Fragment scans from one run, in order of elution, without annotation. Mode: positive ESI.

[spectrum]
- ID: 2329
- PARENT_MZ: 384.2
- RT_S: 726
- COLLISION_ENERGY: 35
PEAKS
252.9 / 2
132.1 / 100

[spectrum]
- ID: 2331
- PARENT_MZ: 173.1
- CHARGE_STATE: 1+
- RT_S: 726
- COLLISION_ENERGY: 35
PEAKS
156.2 / 100
155.1 / 17
145.2 / 6
132.0 / 8
131.1 / 5
130.2 / 2
117.1 / 3

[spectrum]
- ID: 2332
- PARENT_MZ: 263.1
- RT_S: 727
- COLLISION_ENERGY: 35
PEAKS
132.1 / 100
86.1 / 8

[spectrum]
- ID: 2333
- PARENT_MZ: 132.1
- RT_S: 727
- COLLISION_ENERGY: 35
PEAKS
86.1 / 100

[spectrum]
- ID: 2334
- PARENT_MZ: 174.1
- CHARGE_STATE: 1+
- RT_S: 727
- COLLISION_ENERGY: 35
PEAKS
165.0 / 14
158.4 / 7
157.2 / 82
156.1 / 100
153.8 / 25
146.2 / 18
145.0 / 7
144.1 / 2
142.2 / 9
133.1 / 7
132.2 / 17
131.5 / 3
130.1 / 5
129.2 / 3
128.2 / 16
118.1 / 10
114.1 / 14
110.2 / 7
107.0 / 3
104.3 / 3
102.0 / 3
99.0 / 3
60.1 / 2
59.3 / 2

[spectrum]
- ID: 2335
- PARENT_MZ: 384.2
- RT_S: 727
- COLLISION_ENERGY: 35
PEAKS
253.1 / 2
132.2 / 100

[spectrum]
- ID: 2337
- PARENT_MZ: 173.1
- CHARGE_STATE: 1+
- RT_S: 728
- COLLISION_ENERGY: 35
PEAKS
156.1 / 100
155.1 / 20
145.1 / 9
132.2 / 9
131.3 / 6
130.3 / 4
129.1 / 2
127.2 / 4
117.2 / 2

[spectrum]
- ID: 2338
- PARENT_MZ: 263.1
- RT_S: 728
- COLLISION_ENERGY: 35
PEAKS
132.1 / 100
86.2 / 8

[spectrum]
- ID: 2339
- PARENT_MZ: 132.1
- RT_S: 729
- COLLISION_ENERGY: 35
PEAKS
86.1 / 100

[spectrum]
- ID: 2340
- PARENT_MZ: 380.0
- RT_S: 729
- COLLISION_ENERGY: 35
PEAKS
311.9 / 100
249.2 / 3

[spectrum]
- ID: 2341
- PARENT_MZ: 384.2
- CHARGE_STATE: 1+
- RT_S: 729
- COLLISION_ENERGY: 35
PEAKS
253.0 / 3
132.2 / 100

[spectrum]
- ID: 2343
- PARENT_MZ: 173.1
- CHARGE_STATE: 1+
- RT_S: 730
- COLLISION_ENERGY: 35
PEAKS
156.1 / 100
155.1 / 16
145.1 / 6
132.2 / 3
131.2 / 5

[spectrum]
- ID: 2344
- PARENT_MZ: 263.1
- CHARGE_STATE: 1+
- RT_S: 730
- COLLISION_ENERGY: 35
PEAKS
132.1 / 100
86.2 / 10

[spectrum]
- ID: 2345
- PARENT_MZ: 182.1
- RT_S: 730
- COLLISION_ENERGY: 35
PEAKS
165.0 / 100
136.2 / 25

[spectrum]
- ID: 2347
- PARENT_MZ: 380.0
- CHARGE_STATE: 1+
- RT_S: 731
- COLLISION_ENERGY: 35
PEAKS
311.9 / 100

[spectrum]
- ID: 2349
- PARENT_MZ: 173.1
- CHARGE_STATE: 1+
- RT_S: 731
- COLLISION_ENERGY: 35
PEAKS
163.9 / 5
158.4 / 4
156.2 / 100
155.1 / 20
152.2 / 3
145.0 / 29
138.4 / 3
131.2 / 12
130.1 / 11
129.1 / 5
127.0 / 2
117.1 / 2
109.2 / 3
103.1 / 3
99.1 / 2
91.0 / 3
88.4 / 4
74.2 / 2

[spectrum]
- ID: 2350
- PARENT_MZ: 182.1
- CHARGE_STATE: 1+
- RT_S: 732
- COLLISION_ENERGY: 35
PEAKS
165.1 / 100
136.1 / 26

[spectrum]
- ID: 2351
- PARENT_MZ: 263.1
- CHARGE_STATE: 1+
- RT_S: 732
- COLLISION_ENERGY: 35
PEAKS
132.2 / 100
86.2 / 9

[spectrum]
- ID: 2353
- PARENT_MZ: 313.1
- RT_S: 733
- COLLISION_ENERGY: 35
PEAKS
182.1 / 100
165.1 / 2

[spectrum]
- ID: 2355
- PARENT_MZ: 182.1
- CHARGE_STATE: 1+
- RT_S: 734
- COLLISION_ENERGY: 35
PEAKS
165.0 / 100
136.1 / 25

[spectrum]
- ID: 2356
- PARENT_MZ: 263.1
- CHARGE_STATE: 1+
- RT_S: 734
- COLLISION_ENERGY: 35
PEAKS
132.1 / 100
86.1 / 9

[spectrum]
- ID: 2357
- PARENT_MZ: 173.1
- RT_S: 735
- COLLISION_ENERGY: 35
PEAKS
163.6 / 4
156.2 / 100
155.1 / 18
145.1 / 9
132.1 / 4
131.2 / 5
130.2 / 2
109.1 / 2

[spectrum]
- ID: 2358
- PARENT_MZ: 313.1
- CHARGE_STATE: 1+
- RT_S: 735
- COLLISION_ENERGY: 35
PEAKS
182.2 / 100
165.2 / 3

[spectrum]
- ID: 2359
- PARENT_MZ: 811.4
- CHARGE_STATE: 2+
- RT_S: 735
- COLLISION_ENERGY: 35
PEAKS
1222.5 / 7
1221.5 / 4
1166.5 / 3
1165.6 / 12
1164.5 / 13
1066.5 / 8
1065.4 / 6
995.5 / 2
994.4 / 3
802.1 / 3
794.0 / 5
793.2 / 6
789.0 / 7
788.2 / 18
737.5 / 26
736.7 / 100
727.8 / 2
723.0 / 11
722.4 / 6
681.0 / 11
680.1 / 47
667.0 / 4
666.1 / 15

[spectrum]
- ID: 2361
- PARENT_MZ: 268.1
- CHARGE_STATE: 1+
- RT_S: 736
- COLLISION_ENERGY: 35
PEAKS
136.1 / 100

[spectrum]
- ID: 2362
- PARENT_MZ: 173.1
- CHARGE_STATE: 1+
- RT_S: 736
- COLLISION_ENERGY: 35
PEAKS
163.7 / 4
156.1 / 100
155.2 / 18
145.2 / 5
132.0 / 4
131.1 / 2
130.1 / 2

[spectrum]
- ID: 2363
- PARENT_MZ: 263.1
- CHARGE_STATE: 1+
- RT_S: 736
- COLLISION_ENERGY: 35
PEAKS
132.1 / 100
86.2 / 7

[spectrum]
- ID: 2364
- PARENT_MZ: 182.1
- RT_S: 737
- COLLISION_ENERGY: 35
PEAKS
165.1 / 100
136.1 / 27

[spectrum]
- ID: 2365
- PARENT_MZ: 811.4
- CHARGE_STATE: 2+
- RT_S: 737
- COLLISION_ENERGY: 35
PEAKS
1222.6 / 9
1221.5 / 8
1166.6 / 5
1165.6 / 14
1164.5 / 15
1067.5 / 2
1066.4 / 6
1065.5 / 8
995.5 / 3
994.4 / 4
801.6 / 3
794.5 / 2
793.6 / 8
788.9 / 4
788.2 / 23
780.3 / 2
737.0 / 100
736.4 / 54
728.2 / 4
723.4 / 5
722.6 / 12
681.0 / 15
680.1 / 60
666.6 / 10
665.8 / 6
538.3 / 2
456.1 / 3
308.1 / 2

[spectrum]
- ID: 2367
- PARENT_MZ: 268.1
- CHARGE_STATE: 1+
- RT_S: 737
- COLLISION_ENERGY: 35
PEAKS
136.1 / 100

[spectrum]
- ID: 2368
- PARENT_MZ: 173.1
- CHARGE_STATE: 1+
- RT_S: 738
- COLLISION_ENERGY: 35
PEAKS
163.7 / 3
156.1 / 100
155.3 / 24
145.2 / 9
132.1 / 5
131.3 / 4
130.2 / 4
127.2 / 3
117.2 / 2
109.2 / 3

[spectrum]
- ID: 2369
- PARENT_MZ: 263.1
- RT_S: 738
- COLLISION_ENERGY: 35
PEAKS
245.0 / 4
217.1 / 3
132.2 / 100
86.2 / 6

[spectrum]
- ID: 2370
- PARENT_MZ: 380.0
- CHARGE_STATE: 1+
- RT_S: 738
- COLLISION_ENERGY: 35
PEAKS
311.9 / 100

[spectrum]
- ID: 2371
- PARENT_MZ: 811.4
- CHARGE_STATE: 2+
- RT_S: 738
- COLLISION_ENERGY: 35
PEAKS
1223.6 / 3
1222.5 / 5
1221.6 / 4
1166.6 / 4
1165.6 / 12
1164.6 / 13
1066.5 / 5
1065.5 / 6
995.6 / 2
994.4 / 4
801.9 / 5
794.1 / 5
793.3 / 5
788.5 / 13
787.7 / 5
780.3 / 2
737.5 / 25
736.7 / 100
728.5 / 3
727.7 / 4
723.4 / 3
722.8 / 15
681.0 / 12
680.1 / 49
667.0 / 3
666.2 / 8
538.2 / 2
308.2 / 2

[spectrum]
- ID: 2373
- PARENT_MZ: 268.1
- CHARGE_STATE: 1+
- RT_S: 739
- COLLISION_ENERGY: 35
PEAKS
136.1 / 100

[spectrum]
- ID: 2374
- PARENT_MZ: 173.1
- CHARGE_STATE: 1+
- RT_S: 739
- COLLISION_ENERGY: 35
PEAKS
163.8 / 4
156.1 / 100
155.2 / 18
145.2 / 5
132.1 / 7
131.3 / 4
130.4 / 3

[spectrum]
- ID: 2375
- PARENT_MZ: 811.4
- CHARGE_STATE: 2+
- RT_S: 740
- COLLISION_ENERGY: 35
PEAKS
1222.6 / 6
1221.7 / 5
1166.7 / 5
1165.6 / 17
1164.6 / 8
1067.6 / 3
1066.5 / 8
1065.4 / 5
995.5 / 6
994.5 / 3
802.0 / 3
794.0 / 8
793.2 / 6
788.8 / 19
788.1 / 6
738.0 / 5
737.4 / 27
736.7 / 100
729.1 / 2
728.1 / 11
722.9 / 14
681.0 / 17
680.2 / 46
667.0 / 6
666.2 / 12
308.2 / 3

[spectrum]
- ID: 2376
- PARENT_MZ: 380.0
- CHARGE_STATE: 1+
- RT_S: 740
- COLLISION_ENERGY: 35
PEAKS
311.9 / 100

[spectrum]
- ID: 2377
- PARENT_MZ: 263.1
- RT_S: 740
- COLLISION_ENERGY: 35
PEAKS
263.0 / 7
246.0 / 5
245.0 / 31
239.7 / 3
235.0 / 5
227.2 / 4
222.0 / 9
220.0 / 2
217.0 / 59
216.1 / 7
207.1 / 2
183.2 / 5
166.1 / 2
163.0 / 3
161.1 / 4
132.1 / 100
107.1 / 2
86.1 / 7

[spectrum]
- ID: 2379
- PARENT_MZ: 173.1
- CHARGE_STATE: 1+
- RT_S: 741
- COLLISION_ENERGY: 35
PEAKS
164.0 / 3
156.1 / 100
155.2 / 22
145.2 / 8
132.1 / 9
131.2 / 5
130.4 / 3

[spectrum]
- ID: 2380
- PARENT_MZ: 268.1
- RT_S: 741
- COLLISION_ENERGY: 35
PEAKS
136.1 / 100

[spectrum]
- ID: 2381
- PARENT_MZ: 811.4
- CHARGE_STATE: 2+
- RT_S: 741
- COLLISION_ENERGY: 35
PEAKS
1223.6 / 2
1222.5 / 4
1221.6 / 7
1166.6 / 4
1165.6 / 12
1164.6 / 15
1066.5 / 5
1065.5 / 7
994.4 / 3
801.6 / 5
794.5 / 3
793.8 / 5
793.2 / 5
789.0 / 4
788.1 / 19
737.5 / 20
736.6 / 100
728.6 / 2
727.7 / 6
723.1 / 6
722.5 / 7
681.0 / 10
680.1 / 52
666.5 / 10
665.8 / 7
538.3 / 2
456.2 / 2
308.3 / 2

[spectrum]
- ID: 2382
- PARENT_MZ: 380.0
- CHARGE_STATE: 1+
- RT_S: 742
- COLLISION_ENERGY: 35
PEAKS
311.9 / 100

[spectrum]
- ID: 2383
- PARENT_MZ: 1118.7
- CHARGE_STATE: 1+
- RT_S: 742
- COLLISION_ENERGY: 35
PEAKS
800.9 / 100

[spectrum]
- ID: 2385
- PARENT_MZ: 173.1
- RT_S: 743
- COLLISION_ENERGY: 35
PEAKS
156.2 / 100
155.3 / 21
145.1 / 4
132.1 / 21
131.1 / 4
130.2 / 3
127.1 / 3
117.0 / 2

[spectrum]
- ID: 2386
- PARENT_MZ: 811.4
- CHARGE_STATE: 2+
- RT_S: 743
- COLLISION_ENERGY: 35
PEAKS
1223.6 / 4
1222.5 / 7
1221.6 / 9
1166.7 / 4
1165.6 / 16
1164.5 / 18
1066.6 / 6
1065.5 / 11
995.5 / 3
994.5 / 5
801.8 / 11
794.6 / 2
793.9 / 5
793.1 / 7
789.0 / 7
788.1 / 24
780.5 / 2
737.1 / 100
736.3 / 68
728.6 / 3
727.8 / 6
723.1 / 13
722.4 / 7
680.9 / 10
680.1 / 64
666.1 / 17
456.2 / 3
308.3 / 3

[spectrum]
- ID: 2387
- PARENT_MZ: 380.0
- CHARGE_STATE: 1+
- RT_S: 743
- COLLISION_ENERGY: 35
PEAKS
312.0 / 100

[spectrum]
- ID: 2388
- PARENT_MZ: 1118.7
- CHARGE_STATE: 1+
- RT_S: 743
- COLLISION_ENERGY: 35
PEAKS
756.3 / 15
681.4 / 19
610.4 / 100

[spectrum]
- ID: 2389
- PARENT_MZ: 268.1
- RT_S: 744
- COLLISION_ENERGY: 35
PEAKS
136.1 / 100

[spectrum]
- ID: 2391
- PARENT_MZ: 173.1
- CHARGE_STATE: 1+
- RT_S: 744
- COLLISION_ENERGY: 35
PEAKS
156.1 / 100
155.1 / 17
145.1 / 6
132.1 / 21
131.1 / 5
130.2 / 3

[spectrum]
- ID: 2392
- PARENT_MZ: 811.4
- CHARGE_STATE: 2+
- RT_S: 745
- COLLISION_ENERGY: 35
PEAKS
1222.6 / 6
1221.6 / 5
1166.7 / 4
1165.6 / 13
1164.5 / 14
1066.5 / 6
1065.5 / 6
995.4 / 3
994.4 / 3
801.8 / 5
794.0 / 4
793.3 / 7
789.0 / 6
788.2 / 18
737.5 / 21
736.6 / 100
728.5 / 2
727.9 / 3
723.6 / 3
722.7 / 14
680.4 / 37
679.8 / 20
666.1 / 13
308.3 / 3

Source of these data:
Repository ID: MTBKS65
